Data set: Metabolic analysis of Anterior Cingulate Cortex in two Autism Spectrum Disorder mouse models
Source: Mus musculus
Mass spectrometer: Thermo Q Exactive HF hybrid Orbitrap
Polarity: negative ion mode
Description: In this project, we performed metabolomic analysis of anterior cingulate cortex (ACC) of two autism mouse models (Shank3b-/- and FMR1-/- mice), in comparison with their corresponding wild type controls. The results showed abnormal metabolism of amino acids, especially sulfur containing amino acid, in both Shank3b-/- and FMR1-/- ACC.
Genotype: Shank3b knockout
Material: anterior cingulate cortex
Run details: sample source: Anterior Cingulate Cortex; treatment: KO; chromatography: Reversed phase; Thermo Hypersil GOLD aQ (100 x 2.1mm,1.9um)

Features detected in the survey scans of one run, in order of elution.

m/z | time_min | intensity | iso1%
213.9089 | 0.53 | 2.2e5 | -
121.0299 | 0.53 | 1.2e6 | -
159.9396 | 0.53 | 1.2e6 | -
346.8790 | 0.53 | 1.1e6 | -
218.9589 | 0.53 | 9.4e5 | -
113.9266 | 0.53 | 9.1e5 | -
176.9505 | 0.53 | 7.1e5 | -
222.9554 | 0.53 | 6.7e5 | -
345.8813 | 0.53 | 6.6e5 | -
115.0769 | 0.53 | 6.5e5 | -
218.0316 | 0.53 | 6.3e5 | -
117.9195 | 0.53 | 6.0e5 | -
210.9317 | 0.53 | 5.8e5 | -
106.9188 | 0.53 | 5.8e5 | -
219.0282 | 0.53 | 5.4e5 | -
176.9707 | 0.53 | 5.2e5 | -
318.9743 | 0.53 | 5.1e5 | -
278.0211 | 0.53 | 4.5e5 | -
213.9269 | 0.53 | 4.4e5 | -
207.9528 | 0.53 | 3.4e5 | -
143.1082 | 0.53 | 3.4e5 | -
133.9240 | 0.53 | 3.0e5 | -
303.9616 | 0.53 | 3.0e5 | -
129.0926 | 0.53 | 2.9e5 | -
204.9430 | 0.53 | 2.7e5 | -
399.9807 | 0.53 | 2.6e5 | -
203.9466 | 0.53 | 2.1e5 | -
127.0017 | 0.53 | 1.7e5 | -
113.0361 | 0.53 | 1.6e5 | -
179.0147 | 0.53 | 1.6e5 | -
114.9496 | 0.53 | 1.2e5 | -
148.9395 | 0.54 | 1.5e5 | -
302.9638 | 0.54 | 1.1e5 | -
393.9640 | 0.55 | 1.4e5 | -
211.9198 | 0.55 | 1.2e6 | -
233.8677 | 0.55 | 1.0e6 | -
117.9291 | 0.55 | 8.5e5 | -
232.8700 | 0.55 | 4.2e5 | -
217.0036 | 0.55 | 4.0e5 | -
405.8926 | 0.55 | 3.1e5 | -
433.8871 | 0.55 | 2.8e5 | -
432.8876 | 0.55 | 2.6e5 | -
434.8853 | 0.55 | 2.5e5 | 45
167.9300 | 0.55 | 2.4e5 | -
270.9429 | 0.55 | 2.4e5 | -
210.9219 | 0.55 | 2.1e5 | -
234.8659 | 0.55 | 2.0e5 | -
169.9092 | 0.55 | 2.0e5 | -
272.9394 | 0.55 | 1.8e5 | -
451.8971 | 0.55 | 1.8e5 | -
245.9842 | 0.55 | 1.7e5 | -
469.8849 | 0.55 | 1.5e5 | -
353.9440 | 0.55 | 1.5e5 | -
470.8833 | 0.55 | 1.5e5 | -
369.7990 | 0.55 | 1.4e5 | -
390.8763 | 0.55 | 1.0e5 | -
184.8961 | 0.56 | 1.5e5 | -
276.8338 | 0.56 | 1.0e5 | -
116.9518 | 0.56 | 1.0e5 | -
229.9305 | 0.59 | 3.2e5 | -
236.0351 | 0.62 | 2.5e5 | -
235.0372 | 0.62 | 1.4e5 | -
146.0252 | 0.64 | 8.6e5 | 9
235.9133 | 0.68 | 1.3e5 | -
236.0434 | 0.70 | 1.7e5 | -
171.0205 | 0.72 | 2.4e5 | -
235.9057 | 0.77 | 2.0e5 | -
234.9083 | 0.77 | 1.2e5 | -
204.0306 | 0.78 | 5.9e5 | -
236.0431 | 0.78 | 2.1e5 | -
235.0449 | 0.78 | 1.3e5 | -
121.0299 | 0.79 | 6.6e5 | 9
171.1396 | 0.79 | 1.5e5 | 12
185.1551 | 0.79 | 1.1e5 | -
280.2371 | 0.79 | 1.1e5 | -
236.0360 | 0.81 | 1.7e5 | -
235.9043 | 0.84 | 1.5e5 | -
282.2527 | 0.87 | 1.4e5 | -
229.0261 | 0.88 | 1.8e5 | -
284.2684 | 0.89 | 1.1e6 | 11
149.0612 | 0.89 | 1.1e5 | -
117.9291 | 0.90 | 6.1e5 | -
236.0363 | 0.92 | 2.3e5 | -
235.9050 | 0.92 | 1.9e5 | -
235.0380 | 0.92 | 1.4e5 | -
223.0830 | 0.94 | 1.3e5 | -
287.9950 | 0.95 | 2.3e5 | -
269.2492 | 0.95 | 1.9e5 | -
235.9055 | 0.99 | 2.4e5 | -
201.0259 | 1.00 | 7.8e5 | -
117.9291 | 1.00 | 7.7e5 | -
111.0204 | 1.00 | 1.7e5 | -
203.0236 | 1.00 | 1.1e5 | -
285.8886 | 1.01 | 1.4e5 | -
234.9082 | 1.02 | 1.1e5 | -
302.0525 | 1.04 | 5.9e5 | 13
320.0631 | 1.04 | 8.3e5 | 14
376.9795 | 1.04 | 1.4e5 | -
235.9119 | 1.05 | 1.9e5 | -
240.0519 | 1.05 | 1.9e5 | -
234.9144 | 1.05 | 1.1e5 | -
114.9345 | 1.06 | 3.9e5 | -
118.9246 | 1.06 | 3.0e5 | -
161.9360 | 1.06 | 2.9e5 | -
162.9314 | 1.06 | 2.3e5 | -
118.9273 | 1.06 | 2.3e5 | -
117.9291 | 1.06 | 1.0e6 | -
238.9133 | 1.06 | 8.5e5 | -
404.1321 | 1.06 | 5.3e5 | -
316.8907 | 1.06 | 2.9e5 | 24
419.0252 | 1.06 | 2.1e5 | -
195.9061 | 1.06 | 2.0e5 | -
237.9169 | 1.06 | 1.8e5 | -
217.8544 | 1.06 | 1.8e5 | -
239.9133 | 1.06 | 1.7e5 | -
240.9092 | 1.06 | 1.7e5 | -
240.8712 | 1.06 | 1.4e5 | -
422.0885 | 1.06 | 1.2e5 | -
237.8718 | 1.06 | 1.1e5 | -
238.8705 | 1.06 | 1.1e5 | -
399.0107 | 1.08 | 9.1e5 | 10
216.8542 | 1.08 | 8.2e5 | -
325.0661 | 1.08 | 4.7e5 | 13
394.9091 | 1.08 | 2.6e5 | -
390.1162 | 1.08 | 2.3e5 | -
271.0577 | 1.08 | 2.1e5 | -
360.9716 | 1.08 | 1.7e5 | -
376.1006 | 1.08 | 1.4e5 | -
365.8737 | 1.09 | 9.1e5 | 24
362.8810 | 1.09 | 7.9e5 | -
369.0000 | 1.09 | 7.8e5 | -
552.0299 | 1.09 | 6.6e5 | -
328.9433 | 1.09 | 6.5e5 | -
308.9787 | 1.09 | 6.3e5 | -
497.0667 | 1.09 | 6.1e5 | 17
211.0017 | 1.09 | 5.4e5 | -
329.9407 | 1.09 | 4.8e5 | -
553.0275 | 1.09 | 4.0e5 | 27
353.0054 | 1.09 | 3.7e5 | -
380.0160 | 1.09 | 3.5e5 | -
293.9434 | 1.09 | 3.1e5 | -
631.0581 | 1.09 | 2.8e5 | -
330.9379 | 1.09 | 2.6e5 | -
289.0685 | 1.09 | 2.5e5 | -
292.9453 | 1.09 | 2.4e5 | -
423.9003 | 1.09 | 2.4e5 | -
424.8981 | 1.09 | 2.3e5 | -
175.9529 | 1.09 | 2.1e5 | -
359.0038 | 1.09 | 2.0e5 | -
226.0362 | 1.09 | 1.9e5 | -
162.9350 | 1.09 | 1.2e5 | -
118.9450 | 1.09 | 1.2e5 | -
349.8634 | 1.09 | 1.2e5 | -
241.0836 | 1.09 | 1.2e5 | -
425.8948 | 1.09 | 1.1e5 | -
247.9374 | 1.10 | 1.3e6 | -
217.0166 | 1.10 | 9.8e5 | -
202.9500 | 1.10 | 9.4e5 | -
495.8853 | 1.10 | 8.3e5 | -
551.0313 | 1.10 | 8.0e5 | -
496.8830 | 1.10 | 7.7e5 | 51
525.0195 | 1.10 | 7.4e5 | -
439.9655 | 1.10 | 6.2e5 | -
579.0281 | 1.10 | 4.9e5 | -
438.9675 | 1.10 | 4.8e5 | -
494.8876 | 1.10 | 4.5e5 | -
289.9482 | 1.10 | 3.7e5 | -
320.9788 | 1.10 | 3.5e5 | -
204.9455 | 1.10 | 3.4e5 | -
116.9495 | 1.10 | 3.2e5 | -
432.9322 | 1.10 | 2.7e5 | -
250.9328 | 1.10 | 2.7e5 | -
106.9288 | 1.10 | 2.6e5 | -
107.9267 | 1.10 | 2.5e5 | -
160.9394 | 1.10 | 2.4e5 | -
234.9398 | 1.10 | 2.3e5 | -
106.9189 | 1.10 | 2.2e5 | -
279.9375 | 1.10 | 2.0e5 | -
656.6586 | 1.10 | 1.9e5 | -
132.9446 | 1.10 | 1.7e5 | -
273.0025 | 1.10 | 1.7e5 | -
645.0731 | 1.10 | 1.6e5 | -
586.9371 | 1.10 | 1.4e5 | -
217.9638 | 1.10 | 1.1e5 | -
184.9551 | 1.11 | 1.2e6 | -
290.9458 | 1.11 | 9.6e5 | -
381.9595 | 1.11 | 9.2e5 | -
344.9074 | 1.11 | 8.4e5 | -
380.9620 | 1.11 | 7.4e5 | -
136.8921 | 1.11 | 5.3e5 | -
213.8995 | 1.11 | 4.9e5 | -
332.0069 | 1.11 | 4.6e5 | -
523.0359 | 1.11 | 4.1e5 | -
440.9634 | 1.11 | 3.7e5 | -
331.0089 | 1.11 | 3.2e5 | -
170.9397 | 1.11 | 2.9e5 | -
100.9340 | 1.11 | 2.6e5 | -
124.0408 | 1.11 | 2.4e5 | -
116.9214 | 1.11 | 2.3e5 | -
284.9116 | 1.13 | 1.2e6 | -
261.0733 | 1.13 | 1.2e6 | -
196.8860 | 1.13 | 1.2e6 | -
289.9824 | 1.13 | 1.2e6 | -
249.9534 | 1.13 | 1.1e6 | -
272.0090 | 1.13 | 9.9e5 | -
271.9724 | 1.13 | 8.3e5 | -
306.9407 | 1.13 | 7.9e5 | -
317.9774 | 1.13 | 7.3e5 | -
318.9746 | 1.13 | 7.0e5 | -
247.0577 | 1.13 | 6.3e5 | -
218.0159 | 1.13 | 5.5e5 | -
257.0784 | 1.13 | 5.5e5 | -
248.9555 | 1.13 | 4.8e5 | -
168.9115 | 1.13 | 4.0e5 | -
311.0023 | 1.13 | 3.8e5 | -
229.0470 | 1.13 | 3.6e5 | -
578.9026 | 1.13 | 3.4e5 | -
332.1108 | 1.13 | 3.2e5 | -
304.0616 | 1.13 | 3.1e5 | -
159.0112 | 1.13 | 2.9e5 | -
338.0673 | 1.13 | 2.9e5 | -
243.0628 | 1.13 | 2.4e5 | -
196.9764 | 1.13 | 2.3e5 | -
236.0241 | 1.13 | 1.7e5 | -
577.9045 | 1.13 | 1.6e5 | -
389.9543 | 1.14 | 1.3e6 | -
328.9360 | 1.14 | 1.3e6 | -
345.9149 | 1.14 | 1.1e6 | -
282.9537 | 1.14 | 1.1e6 | -
447.9598 | 1.14 | 9.6e5 | -
197.8954 | 1.14 | 8.7e5 | -
462.0683 | 1.14 | 6.0e5 | -
207.0150 | 1.14 | 5.7e5 | -
179.8844 | 1.14 | 5.4e5 | -
521.9844 | 1.14 | 4.7e5 | -
210.9923 | 1.14 | 4.0e5 | -
425.9166 | 1.14 | 3.7e5 | -
241.9039 | 1.14 | 3.5e5 | -
498.9358 | 1.14 | 2.7e5 | -
289.0334 | 1.15 | 1.3e6 | -
319.0444 | 1.15 | 1.2e6 | -
175.0385 | 1.15 | 1.0e6 | -
213.9089 | 1.15 | 9.6e5 | -
285.9277 | 1.15 | 9.4e5 | -
168.9639 | 1.15 | 8.5e5 | -
330.0450 | 1.15 | 6.8e5 | -
241.0600 | 1.15 | 6.4e5 | -
344.0395 | 1.15 | 6.0e5 | -
212.9111 | 1.15 | 4.0e5 | -
297.0714 | 1.15 | 3.4e5 | -
173.2396 | 1.15 | 3.3e5 | -
174.8483 | 1.15 | 3.3e5 | -
174.9471 | 1.15 | 2.5e5 | -
281.9326 | 1.15 | 2.4e5 | -
248.9695 | 1.16 | 1.3e6 | -
112.0408 | 1.16 | 1.2e6 | -
378.0130 | 1.16 | 1.1e6 | -
348.9717 | 1.16 | 9.9e5 | -
387.0452 | 1.16 | 8.7e5 | -
336.0018 | 1.16 | 8.2e5 | -
337.0426 | 1.16 | 8.1e5 | -
299.9433 | 1.16 | 8.1e5 | -
146.0162 | 1.16 | 6.6e5 | -
364.9454 | 1.16 | 6.5e5 | -
140.9771 | 1.16 | 6.4e5 | -
171.0070 | 1.16 | 5.0e5 | -
288.9499 | 1.16 | 4.9e5 | -
256.0445 | 1.16 | 4.9e5 | -
243.0281 | 1.16 | 4.0e5 | -
262.9852 | 1.16 | 3.1e5 | -
334.8517 | 1.18 | 1.3e6 | -
230.0078 | 1.18 | 1.2e6 | -
379.9305 | 1.18 | 1.2e6 | -
395.9045 | 1.18 | 1.2e6 | -
275.9453 | 1.18 | 1.1e6 | -
309.0476 | 1.18 | 9.1e5 | -
345.0348 | 1.18 | 8.5e5 | -
314.0196 | 1.18 | 7.5e5 | -
295.0319 | 1.18 | 6.7e5 | -
359.0508 | 1.18 | 6.4e5 | -
477.9078 | 1.18 | 6.3e5 | -
363.9829 | 1.18 | 6.1e5 | -
222.0156 | 1.18 | 6.0e5 | -
214.0340 | 1.18 | 5.8e5 | -
196.0232 | 1.18 | 5.8e5 | -
203.0679 | 1.18 | 4.0e5 | -
368.0601 | 1.18 | 3.9e5 | -
189.0523 | 1.18 | 2.8e5 | -
341.9442 | 1.19 | 1.2e6 | -
317.0403 | 1.19 | 1.2e6 | -
267.9637 | 1.19 | 1.2e6 | -
218.0676 | 1.19 | 1.1e6 | -
219.9790 | 1.19 | 1.1e6 | -
331.0560 | 1.19 | 1.0e6 | -
447.0638 | 1.19 | 8.5e5 | -
228.0496 | 1.19 | 8.3e5 | -
289.9457 | 1.19 | 8.1e5 | -
405.0507 | 1.19 | 7.8e5 | -
319.9357 | 1.19 | 7.5e5 | -
209.0308 | 1.19 | 7.0e5 | -
463.0378 | 1.19 | 5.3e5 | -
160.0620 | 1.19 | 4.6e5 | -
117.0198 | 1.19 | 4.2e5 | -
250.0318 | 1.19 | 4.1e5 | -
298.9326 | 1.19 | 4.1e5 | -
154.0127 | 1.19 | 3.7e5 | -
278.0522 | 1.19 | 3.3e5 | -
184.0023 | 1.20 | 1.3e6 | -
165.0410 | 1.20 | 1.2e6 | -
307.0743 | 1.20 | 1.2e6 | -
170.9028 | 1.20 | 1.2e6 | -
241.9611 | 1.20 | 1.0e6 | -
305.0696 | 1.20 | 9.4e5 | 33
395.8741 | 1.20 | 9.0e5 | -
189.9893 | 1.20 | 8.6e5 | -
337.0124 | 1.20 | 7.7e5 | -
542.8716 | 1.20 | 7.5e5 | -
302.9834 | 1.20 | 7.3e5 | -
156.9258 | 1.20 | 6.9e5 | -
428.9766 | 1.20 | 6.3e5 | -
413.0027 | 1.20 | 5.7e5 | -
195.0515 | 1.20 | 5.6e5 | -
225.9872 | 1.20 | 5.5e5 | -
317.8998 | 1.20 | 5.1e5 | -
132.9469 | 1.20 | 4.7e5 | -
101.0248 | 1.20 | 4.2e5 | -
172.8999 | 1.20 | 3.6e5 | -
253.0508 | 1.20 | 2.8e5 | -
214.0493 | 1.22 | 1.3e6 | -
225.0623 | 1.22 | 1.2e6 | -
199.9375 | 1.22 | 1.1e6 | -
273.0006 | 1.22 | 1.1e6 | -
298.0247 | 1.22 | 1.0e6 | -
315.0254 | 1.22 | 1.0e6 | -
422.9125 | 1.22 | 7.8e5 | -
116.9729 | 1.22 | 6.8e5 | -
110.8994 | 1.22 | 6.7e5 | -
596.9462 | 1.22 | 6.6e5 | -
531.9529 | 1.22 | 6.5e5 | -
346.9732 | 1.22 | 6.5e5 | -
449.9500 | 1.22 | 6.2e5 | -
257.9351 | 1.22 | 5.7e5 | -
106.9813 | 1.22 | 4.8e5 | -
163.0255 | 1.22 | 4.0e5 | -
316.0359 | 1.22 | 3.8e5 | -
574.9638 | 1.22 | 3.5e5 | -
301.0095 | 1.22 | 3.5e5 | -
220.9302 | 1.22 | 3.2e5 | -
358.9943 | 1.22 | 3.1e5 | -
368.9820 | 1.22 | 3.0e5 | -
177.9685 | 1.22 | 2.8e5 | -
218.9951 | 1.23 | 1.3e6 | -
265.0211 | 1.23 | 1.0e6 | -
245.0438 | 1.23 | 1.0e6 | -
124.9919 | 1.23 | 8.3e5 | -
205.0181 | 1.23 | 7.2e5 | -
314.0980 | 1.23 | 7.1e5 | -
280.9954 | 1.23 | 6.8e5 | -
251.0326 | 1.23 | 6.2e5 | -
325.1261 | 1.23 | 5.7e5 | -
267.0076 | 1.23 | 5.4e5 | -
220.9923 | 1.23 | 5.2e5 | -
455.0306 | 1.23 | 4.7e5 | -
330.0721 | 1.23 | 4.5e5 | -
146.0583 | 1.23 | 4.5e5 | -
282.1202 | 1.23 | 4.1e5 | -
235.0377 | 1.23 | 3.4e5 | -
477.9938 | 1.23 | 2.6e5 | -
368.0279 | 1.23 | 2.3e5 | -
329.0880 | 1.25 | 1.3e6 | -
162.9576 | 1.25 | 1.1e6 | -
286.1029 | 1.25 | 8.9e5 | -
272.0868 | 1.25 | 7.5e5 | -
265.0484 | 1.25 | 7.2e5 | -
148.9806 | 1.25 | 6.8e5 | -
281.0226 | 1.25 | 4.8e5 | -
302.0770 | 1.25 | 4.6e5 | -
352.0539 | 1.25 | 4.4e5 | -
310.0306 | 1.25 | 4.0e5 | -
288.0614 | 1.25 | 3.8e5 | -
213.0500 | 1.25 | 3.7e5 | -
256.0922 | 1.25 | 3.7e5 | -
471.0050 | 1.25 | 3.1e5 | -
505.9892 | 1.25 | 3.1e5 | -
274.0345 | 1.25 | 3.1e5 | -
243.0602 | 1.25 | 2.8e5 | -
174.0891 | 1.25 | 2.8e5 | -
191.9954 | 1.25 | 2.1e5 | -
299.0985 | 1.25 | 2.0e5 | -
271.1037 | 1.26 | 1.3e6 | -
200.0336 | 1.26 | 1.1e6 | -
232.0236 | 1.26 | 1.0e6 | -
205.9637 | 1.26 | 8.7e5 | -
224.9581 | 1.26 | 8.5e5 | -
186.0391 | 1.26 | 7.9e5 | -
294.0296 | 1.26 | 7.2e5 | -
158.0076 | 1.26 | 5.3e5 | -
124.0342 | 1.26 | 5.2e5 | -
303.9885 | 1.26 | 3.7e5 | -
202.0129 | 1.26 | 3.7e5 | -
